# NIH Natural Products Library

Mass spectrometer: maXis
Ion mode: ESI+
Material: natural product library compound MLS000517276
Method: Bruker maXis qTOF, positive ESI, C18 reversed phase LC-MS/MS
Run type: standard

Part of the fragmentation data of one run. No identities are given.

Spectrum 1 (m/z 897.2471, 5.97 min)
537.396 999
539.391 441
538.390 437
722.300 203
567.122 176
226.953 172
240.967 172
359.136 172
404.186 168
495.465 168
426.123 160
247.126 156
262.927 156
529.449 156
619.882 156
670.244 152
240.094 148
541.136 148
318.190 144
485.863 140
180.971 137
579.081 137
367.938 133
540.411 133
707.030 133
317.133 129
325.126 129
382.035 129
554.144 129
705.316 129
249.897 125
314.180 125
415.127 125
523.212 125
334.236 121
472.246 121

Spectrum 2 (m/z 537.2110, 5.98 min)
534.372 999
287.139 874
199.095 749
145.014 699
215.088 699
287.162 674
497.678 674
371.165 637
534.315 637
156.076 612
171.064 612
244.130 612
422.667 612
225.179 587
277.163 587
165.054 574
405.154 574
534.554 574
246.148 562
155.064 549
301.277 549
218.077 537
125.057 524
127.032 524
410.102 524
519.972 524
128.957 512
141.093 500
424.170 500
505.810 500
186.991 487
260.118 487
271.154 462
335.937 462
259.115 449
452.125 449

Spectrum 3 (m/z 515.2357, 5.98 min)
143.016 999
104.999 528
371.158 492
116.051 394
372.187 387
353.047 366
257.981 352
144.014 331
158.966 317
115.021 310
116.027 289
501.116 281
161.021 274
166.099 274
227.166 267
181.044 246
425.245 232
167.801 218
207.928 218
277.219 204
250.908 197
389.168 169
177.123 106
115.145 77

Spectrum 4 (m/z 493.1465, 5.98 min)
365.153 999
419.179 918
454.222 878
167.075 810
163.134 756
383.106 716
401.191 716
106.969 662
259.114 662
421.220 662
227.115 648
155.069 608
427.176 608
155.086 567
200.097 567
484.259 567
301.955 540
422.234 540
410.086 526
331.168 513
193.021 486
417.837 486
171.052 472
303.853 472
419.150 472
106.112 459
403.171 459
233.053 446
349.053 446
357.131 446
415.805 446
285.919 432
347.378 432
371.102 432
401.829 432
405.440 432

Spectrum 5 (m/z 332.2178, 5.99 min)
240.266 999
241.272 470
219.039 444
293.170 444
135.910 316
175.147 316
242.279 248
132.088 196

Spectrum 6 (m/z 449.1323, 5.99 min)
383.159 999
387.150 867
391.201 556
365.140 546
405.166 528
445.396 509
152.819 471
369.142 462
385.150 462
371.904 453
419.172 453
243.032 424
291.013 424
401.134 424
96.082 415
401.165 396
142.057 377
189.172 377
264.705 377
371.154 377
358.155 367
265.042 358
269.993 358
397.207 358
402.117 358
130.026 349
138.978 349
260.092 349
303.818 349
423.160 339
426.185 339
375.204 330
447.301 330
301.962 320
269.013 311
273.004 311

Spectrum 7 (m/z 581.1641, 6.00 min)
215.180 999
379.162 768
407.113 666
357.145 652
435.866 637
240.952 608
305.997 608
526.253 608
253.192 594
371.143 579
543.120 579
371.168 565
520.149 550
215.136 536
142.062 507
165.005 507
410.158 449
371.160 434
534.384 420
129.070 405
411.147 405
329.754 377
387.145 377
429.107 232
271.143 217
202.016 159
323.187 145
414.724 72

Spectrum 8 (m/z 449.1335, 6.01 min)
401.162 999
351.137 564
113.064 491
344.701 443
257.984 435
291.020 419
334.160 403
311.773 363
370.125 363
207.026 354
217.047 354
240.989 346
254.995 346
301.164 338
419.164 330
405.166 306
269.990 298
188.019 290
131.093 282
171.117 282
378.214 282
381.091 282
199.091 274
296.009 274
405.040 274
421.159 274
337.168 266
447.305 266
284.008 258
323.102 258
388.160 258
337.197 250
369.165 250
369.134 234
395.096 226
437.035 226

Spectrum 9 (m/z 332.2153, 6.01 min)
241.273 999
240.270 851
212.926 415
177.967 406
180.979 386
312.110 376
240.103 366
304.214 317
240.906 237
205.885 49

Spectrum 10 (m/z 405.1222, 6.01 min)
133.065 999
362.071 866
209.193 833
333.167 833
324.011 750
129.070 666
403.263 666
333.204 633
183.042 616
134.065 600
222.980 550
284.256 516
365.157 500
402.688 450
297.002 433
283.270 416
387.173 400
402.269 350
379.407 300
224.758 183
293.126 167
373.362 83

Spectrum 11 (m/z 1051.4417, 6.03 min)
537.393 999
538.398 390
539.391 133
540.393 37
322.869 36
234.883 33
367.152 33
662.789 30
158.964 29
305.813 29
511.110 29
538.127 29
457.056 29
540.062 27
635.876 27
912.983 27
510.233 26
512.051 26
208.911 25
357.149 25
535.176 24
707.926 24
369.207 23
740.141 23
879.717 23
486.022 23
537.098 23
739.075 23
219.862 22
316.301 22
400.984 22
449.859 22
466.477 22
538.307 22
111.048 21
454.540 21

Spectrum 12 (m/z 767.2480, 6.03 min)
537.387 999
156.071 540
615.189 530
155.175 510
356.917 489
359.716 489
390.154 489
311.214 448
525.314 448
538.400 418
634.391 408
765.492 398
463.152 387
467.131 387
710.958 387
539.374 367
254.210 357
539.129 357
227.046 326
347.337 326
731.310 326
229.949 316
333.073 316
497.106 316
521.125 316
717.426 316
719.479 316
765.534 316
371.152 296
678.981 285
537.287 275
540.387 275
727.923 275
639.615 265
247.142 245
357.131 224

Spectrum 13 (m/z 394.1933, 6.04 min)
333.138 999
285.223 768
181.068 538
204.052 519
356.142 96

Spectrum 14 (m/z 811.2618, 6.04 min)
537.376 999
687.090 423
539.394 415
681.654 398
129.994 339
119.857 330
541.382 313
264.942 296
395.357 296
113.933 279
244.835 279
360.894 279
372.165 279
753.369 279
786.987 279
647.831 271
747.012 271
226.953 262
302.073 262
630.982 262
538.395 254
540.405 254
607.091 254
660.281 254
341.009 245
509.087 245
601.142 237
657.012 220
484.062 212
535.273 212
727.348 212
747.371 212
630.072 203
467.226 195
539.578 195
712.567 195

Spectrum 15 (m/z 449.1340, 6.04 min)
423.175 999
447.288 763
102.072 601
236.983 591
428.456 516
367.099 505
291.009 494
365.161 483
311.031 473
384.159 451
125.039 440
225.152 430
327.265 430
208.164 398
331.154 398
419.168 376
243.980 365
370.141 365
383.156 365
279.158 354
349.157 354
385.162 333
402.161 290
273.017 279
346.863 269
428.222 258
123.973 236
101.063 226
439.180 183
292.165 161
447.246 150
311.305 140
372.699 140
372.760 129
372.841 129
388.372 118

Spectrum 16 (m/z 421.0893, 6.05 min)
321.141 999
146.981 674
221.054 459
216.982 199
322.138 199
149.015 195
203.048 191
287.098 180
120.988 161
154.969 142
331.172 134
337.186 134
104.068 130
419.188 126
290.077 115
295.194 115
415.213 107
268.103 103
298.768 100
222.202 65
377.204 46
222.066 42

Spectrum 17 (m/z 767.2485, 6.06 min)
250.173 999
371.166 974
371.271 814
634.020 740
663.445 691
421.235 678
765.500 678
537.385 641
198.950 543
270.975 530
370.365 518
400.865 506
422.254 506
720.334 506
146.976 481
142.161 469
527.181 469
607.718 469
184.136 456
502.106 444
637.076 444
352.822 432
253.037 419
358.132 407
392.181 407
607.404 407
631.087 407
372.207 395
243.091 382
538.404 382
477.834 370
537.287 370
765.410 370
389.168 345
314.918 333
223.022 321

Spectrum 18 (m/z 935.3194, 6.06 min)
421.232 999
321.141 171
419.181 156
221.055 130
146.982 96
371.175 71
383.679 55
538.411 55
268.827 54
540.414 54
783.992 49
354.330 48
356.743 48
422.236 48
177.038 46
261.876 46
422.283 46
253.009 45
504.365 44
107.970 39
328.937 39
641.232 39
659.105 39
741.154 39
829.694 39
366.180 38
371.144 38
112.061 37
423.101 37
423.228 37
253.037 36
271.703 35
418.207 35
425.126 35
680.283 35
142.088 34

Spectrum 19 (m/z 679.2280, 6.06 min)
371.171 999
532.564 621
508.127 560
548.588 511
271.149 500
580.543 475
662.466 475
280.087 463
368.870 463
526.267 463
525.934 451
526.299 451
419.188 438
427.942 426
535.577 426
677.430 426
468.935 414
671.673 414
284.329 402
357.131 402
366.146 402
567.239 402
298.733 390
633.168 390
677.514 390
342.705 378
494.867 378
635.048 378
181.947 365
208.816 365
643.810 365
142.938 353
434.239 353
588.000 353
624.151 353
504.321 329

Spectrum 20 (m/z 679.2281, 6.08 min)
438.058 999
550.061 913
261.042 879
357.177 862
371.167 827
628.364 827
446.000 810
677.487 810
95.935 706
332.099 689
250.302 672
391.952 672
243.113 637
358.161 637
592.748 637
201.165 620
343.121 620
525.112 620
460.657 603
419.155 586
581.219 568
648.965 551
368.900 534
396.393 534
539.405 534
674.279 534
161.013 517
383.154 500
565.327 482
587.367 482
673.648 482
676.456 482
366.138 465
418.727 465
243.939 448
455.078 431

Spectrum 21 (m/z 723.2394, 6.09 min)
371.162 999
372.164 639
158.964 480
357.136 480
533.050 480
502.114 450
208.089 410
560.049 410
207.025 390
358.135 390
389.171 390
135.002 380
319.131 360
602.425 360
688.419 360
591.353 350
675.370 350
557.085 330
149.056 320
385.165 320
434.051 310
537.382 310
711.561 310
639.256 300
490.088 290
554.261 280
584.183 270
374.163 240
621.810 240
721.331 240
219.764 230
236.967 230
580.317 230
720.357 230
365.141 210
334.253 190

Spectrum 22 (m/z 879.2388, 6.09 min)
365.135 999
366.139 362
537.391 226
243.094 187
357.134 161
365.067 150
316.686 131
539.391 129
107.959 122
434.666 118
146.882 108
496.196 108
449.031 106
358.146 104
283.075 102
334.202 102
99.054 99
363.705 99
538.402 99
160.990 97
344.941 97
565.142 95
332.941 92
644.112 92
363.280 90
385.165 90
325.132 88
540.418 88
517.093 85
387.175 83
536.419 83
243.023 78
255.000 78
274.040 78
479.226 78
729.323 78

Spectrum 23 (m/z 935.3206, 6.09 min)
419.183 999
421.238 646
420.190 260
420.390 225
469.930 193
203.049 180
315.172 164
538.379 154
155.009 151
318.176 148
357.150 145
679.104 145
321.143 141
372.157 138
419.257 135
272.954 132
539.405 132
422.225 129
232.212 125
389.128 125
371.154 122
420.137 122
421.362 122
898.528 122
525.833 116
196.080 112
417.885 112
353.263 106
537.401 103
439.088 100
602.830 100
722.000 100
928.423 96
251.131 93
315.148 93
421.513 93

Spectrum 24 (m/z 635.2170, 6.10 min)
382.432 999
259.184 952
449.977 729
606.378 729
609.686 729
313.221 714
107.086 666
259.049 666
609.480 666
157.177 650
294.964 650
548.145 650
617.159 650
227.133 619
577.903 619
608.346 539
279.337 523
627.985 523
538.384 507
346.829 492
469.383 492
533.528 492
156.071 476
199.087 476
433.111 476
371.167 460
482.237 460
580.101 460
632.446 460
205.936 444
619.158 444
372.418 428
376.133 428
416.248 412
501.954 412
621.686 412

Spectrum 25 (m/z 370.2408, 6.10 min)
142.160 999
100.110 490
143.158 357
202.183 270
142.035 212
282.279 208
167.013 165
324.323 161
345.185 145
368.423 133
114.061 129
325.323 121
275.277 114
199.040 106
145.004 63
95.085 55
142.187 51
142.955 51

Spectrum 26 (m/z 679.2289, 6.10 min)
371.161 999
359.217 732
677.434 719
331.190 706
134.999 626
299.074 559
365.076 559
634.651 559
372.164 546
237.903 533
677.497 519
301.215 506
366.142 506
589.124 506
269.108 493
221.153 479
311.154 479
383.160 479
169.092 453
634.871 453
607.099 400
456.145 359
419.192 346
304.200 333
537.383 320
547.898 320
591.963 320
649.401 306
410.815 293
639.518 293
265.719 280
495.225 266
643.794 240
674.589 240
641.412 226
640.581 200

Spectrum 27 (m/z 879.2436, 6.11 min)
365.134 999
537.382 519
366.136 451
539.403 197
371.162 181
524.123 130
140.958 123
364.236 121
662.009 116
538.404 110
107.972 105
242.911 103
367.232 103
437.933 103
363.158 87
437.092 83
237.259 80
861.295 80
341.931 78
357.153 76
314.233 74
367.140 74
447.889 74
635.774 74
401.179 72
283.729 69
365.266 69
639.040 69
658.098 69
361.227 65
801.338 63
361.256 60
559.385 60
656.128 60
205.887 58
366.229 58

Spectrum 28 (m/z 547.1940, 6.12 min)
394.906 999
326.340 666
172.066 617
522.917 592
514.237 567
220.177 543
290.033 543
538.713 543
111.039 530
486.333 530
530.792 530
380.765 518
438.509 506
541.215 506
449.716 493
270.844 469
473.813 469
160.115 456
307.235 456
357.142 456
408.230 444
371.194 432
353.799 407
462.231 407
498.158 407
404.431 395
405.348 395
419.294 395
292.192 382
300.756 358
290.172 345
402.173 345
426.136 345
540.970 345

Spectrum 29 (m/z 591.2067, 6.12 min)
371.171 999
212.128 808
133.085 753
183.947 643
297.198 630
419.188 616
201.165 575
365.118 561
338.027 534
387.188 534
529.088 534
337.211 493
553.222 493
583.669 493
205.197 479
508.302 479
371.685 466
423.265 466
488.029 466
271.192 424
504.374 383
566.672 356
215.165 329
353.144 329
373.168 288
398.155 288
461.103 274
475.170 274
478.131 260
589.429 246

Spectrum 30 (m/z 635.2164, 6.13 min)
537.399 999
533.106 941
589.405 903
226.950 864
438.879 846
221.153 826
283.270 826
319.167 826
333.952 826
133.103 807
442.992 807
255.245 788
429.281 788
373.171 769
330.918 749
633.343 730
501.143 692
371.179 672
240.952 653
458.725 653
385.181 634
513.867 615
538.053 615
593.190 596
526.084 577
483.042 557
613.339 538
191.101 519
633.649 519
348.911 480
442.134 461
555.424 461
357.966 403
419.168 403
178.884 384
487.123 346

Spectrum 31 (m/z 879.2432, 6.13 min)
365.136 999
366.139 549
537.391 331
538.404 281
132.961 178
311.203 172
371.183 156
305.715 140
568.180 140
312.887 137
364.244 137
365.170 134
265.950 131
243.085 128
237.017 125
876.485 125
369.213 119
538.398 115
235.011 112
286.737 106
338.961 106
341.954 103
367.232 103
663.076 103
815.475 103
367.139 100
711.032 94
746.006 94
562.180 91
835.436 91
544.233 87
589.241 87
365.263 84
507.127 84
706.327 78
547.372 75

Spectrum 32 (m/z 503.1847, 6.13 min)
250.089 999
325.833 999
247.089 959
111.042 920
310.993 920
371.171 881
437.197 881
229.045 822
287.965 822
245.078 803
273.017 783
310.365 783
480.103 783
140.135 725
144.942 705
232.015 705
355.061 705
358.136 705
375.042 705
481.342 705
254.969 686
460.291 686
353.065 666
406.154 666
145.081 646
371.370 646
460.333 646
195.983 627
430.882 627
230.804 607
232.070 607
417.206 607
501.321 607
294.343 588
342.885 588
488.297 588

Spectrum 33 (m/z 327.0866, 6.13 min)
180.950 999
185.032 897
135.083 877
167.013 877
287.078 877
179.934 816
168.087 775
265.214 673
105.067 653
155.004 653
192.910 653
166.060 571
234.950 571
218.995 469

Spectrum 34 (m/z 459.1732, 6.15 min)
371.162 999
357.894 567
133.066 556
403.962 488
340.064 477
438.825 477
140.996 454
102.130 443
221.091 443
391.137 443
351.130 431
194.903 420
362.128 420
246.779 397
131.086 386
456.379 375
226.084 352
217.058 329
318.758 329
342.318 306
457.302 295
373.167 261
236.095 250
355.245 216
388.320 216
457.051 216
282.858 204
396.969 170

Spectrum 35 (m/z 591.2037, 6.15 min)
149.027 999
497.798 946
245.084 731
477.659 678
371.175 660
239.151 624
322.979 624
372.176 589
589.424 589
345.229 553
473.146 553
546.376 553
478.987 535
542.136 517
244.897 500
333.988 482
416.759 482
288.928 446
547.334 357
450.917 89

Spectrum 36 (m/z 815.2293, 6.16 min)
537.388 999
538.388 535
371.165 464
440.925 428
713.373 410
216.091 401
466.864 348
542.062 348
128.950 330
199.087 330
272.925 330
381.009 330
447.932 330
295.159 321
373.163 312
532.802 312
540.391 303
812.408 286
369.206 277
481.150 277
770.856 277
810.917 277
186.074 268
351.160 268
589.139 268
729.383 268
738.517 268
517.945 259
467.092 250
516.858 250
541.557 250
748.976 250
711.100 241
729.421 223
729.582 223
738.003 223

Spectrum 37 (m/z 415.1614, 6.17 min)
371.166 999
362.760 927
235.139 767
289.213 738
145.105 709
374.205 651
394.423 637
372.178 608
215.101 594
340.288 564
349.986 535
275.172 507
372.933 478
135.078 463
280.936 449
373.160 420
217.234 405
394.858 405
355.196 391
413.373 391
295.190 376
170.888 275
177.226 275
301.813 188
409.812 188

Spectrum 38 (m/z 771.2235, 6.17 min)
537.388 999
371.152 793
373.161 766
712.380 752
538.408 725
749.336 698
178.003 657
442.845 643
158.979 629
686.359 616
768.470 588
288.154 574
107.967 561
333.908 547
685.375 547
523.353 534
573.091 520
371.182 506
233.093 493
715.012 493
645.370 479
332.168 465
391.188 465
411.163 465
360.845 438
509.284 438
133.984 424
521.129 424
696.711 424
698.746 410
497.102 397
540.400 397
674.595 383
326.901 369
706.210 369
507.279 356

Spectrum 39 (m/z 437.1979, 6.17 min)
371.157 999
383.156 542
288.178 436
375.189 436
389.183 436
350.154 372
315.250 340
367.674 340
369.291 308
269.016 287
373.033 128
372.149 117

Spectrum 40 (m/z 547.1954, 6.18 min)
544.335 999
386.190 977
237.075 954
437.188 866
274.073 799
157.110 777
256.927 777
224.916 732
420.162 711
403.287 644
482.233 622
505.201 622
174.931 577
399.204 555
343.114 511
456.868 488
371.148 400
363.208 355
405.881 222
